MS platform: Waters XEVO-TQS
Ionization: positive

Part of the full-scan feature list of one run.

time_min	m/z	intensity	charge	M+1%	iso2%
2.05	387.627	1.2e7	-	-	-
2.05	346.216	1.0e7	-	-	-
2.08	306.021	1.1e7	-	-	-
2.08	90.707	1.0e7	-	-	-
2.10	750.536	9.5e6	-	-	-
2.12	402.476	1.2e7	-	-	-
2.13	760.905	1.1e7	-	-	-
2.15	488.115	9.2e6	-	-	-
2.19	335.207	1.0e7	-	-	-
2.19	346.088	9.9e6	-	-	-
2.22	90.771	1.0e7	-	-	-
2.28	388.587	9.7e6	-	-	-
2.28	306.084	9.3e6	-	-	-
2.29	535.607	9.6e6	-	-	-
2.31	760.969	9.9e6	-	-	-
2.31	750.536	9.3e6	-	-	-
2.33	306.021	1.1e7	-	-	-
2.33	346.152	1.0e7	-	-	-
2.33	535.863	9.9e6	-	-	-
2.35	487.795	1.2e7	-	-	-
2.35	750.664	1.2e7	-	-	-
2.35	709.957	1.1e7	-	-	-
2.35	612.093	9.6e6	-	-	-
2.35	305.828	9.6e6	-	-	-
2.36	326.566	1.0e7	-	-	-
2.36	750.984	1.0e7	-	-	-
2.36	761.033	9.9e6	-	-	-
2.38	516.533	1.1e7	-	-	-
2.38	346.024	9.5e6	-	-	-
2.40	334.887	1.1e7	-	-	-
2.40	306.148	1.1e7	-	-	-
2.42	569.850	1.0e7	-	-	-
2.43	91.091	1.1e7	-	-	-
2.45	335.207	1.0e7	-	-	-
2.49	305.956	9.3e6	-	-	-
2.50	335.079	1.1e7	-	-	-
2.52	611.581	1.1e7	-	-	-
2.52	334.887	1.1e7	-	-	-
2.52	487.795	9.8e6	-	-	-
2.54	569.850	8.8e6	-	-	-
2.56	334.823	1.0e7	-	-	-
2.56	750.792	9.9e6	-	-	-
2.56	609.277	9.7e6	-	-	-
2.56	335.271	9.4e6	-	-	-
2.58	180.698	9.3e6	-	-	-
2.61	535.927	9.8e6	-	-	-
2.63	750.920	1.0e7	-	-	-
2.63	750.600	1.0e7	-	-	-
2.63	180.762	1.0e7	-	-	-
2.63	686.979	9.5e6	-	-	-
2.63	750.536	9.5e6	-	-	-
2.63	798.924	8.7e6	-	-	-
2.65	535.671	9.7e6	-	-	-
2.65	91.155	9.2e6	-	-	-
2.65	306.276	8.8e6	-	-	-
2.66	90.899	1.1e7	-	-	-
2.68	833.039	1.2e7	-	-	-
2.68	306.084	9.0e6	-	-	-
2.68	542.199	8.3e6	-	-	-
2.70	798.476	1.1e7	-	-	-
2.70	798.412	1.0e7	-	-	-
2.72	611.965	9.8e6	-	-	-
2.72	611.773	8.5e6	-	-	-
2.73	362.729	1.0e7	-	-	-
2.75	402.476	1.0e7	-	-	-
2.75	709.573	9.2e6	-	-	-
2.77	760.841	1.1e7	-	-	-
2.77	750.472	8.5e6	-	-	-
2.79	569.914	9.6e6	-	-	-
2.82	831.247	9.7e6	-	-	-
2.82	335.207	9.7e6	-	-	-
2.82	535.735	9.1e6	-	-	-
2.82	346.152	8.9e6	-	-	-
2.84	305.701	9.7e6	-	-	-
2.84	335.271	9.6e6	-	-	-
2.84	239.583	9.6e6	-	-	-
2.84	388.587	9.1e6	-	-	-
2.88	460.401	9.6e6	-	-	-
2.88	90.835	9.5e6	-	-	-
2.91	798.348	9.9e6	-	-	-
2.91	346.024	9.1e6	-	-	-
2.95	750.472	9.3e6	-	-	-
2.95	570.490	9.2e6	-	-	-
2.95	709.765	8.7e6	-	-	-
2.96	306.021	1.0e7	-	-	-
3.00	799.628	8.6e6	-	-	-
3.00	799.436	8.4e6	-	-	-
3.02	305.701	8.8e6	-	-	-
3.03	833.231	1.1e7	-	-	-
3.03	833.871	1.0e7	-	-	-
3.03	90.899	9.5e6	-	-	-
3.03	346.152	8.9e6	-	-	-
3.05	833.551	9.3e6	-	-	-
3.07	334.823	9.9e6	-	-	-
3.07	346.088	8.8e6	-	-	-
3.07	799.500	8.4e6	-	-	-
3.09	335.015	1.0e7	-	-	-
3.10	709.893	1.1e7	-	-	-
3.10	305.764	9.0e6	-	-	-
3.12	799.244	1.1e7	-	-	-
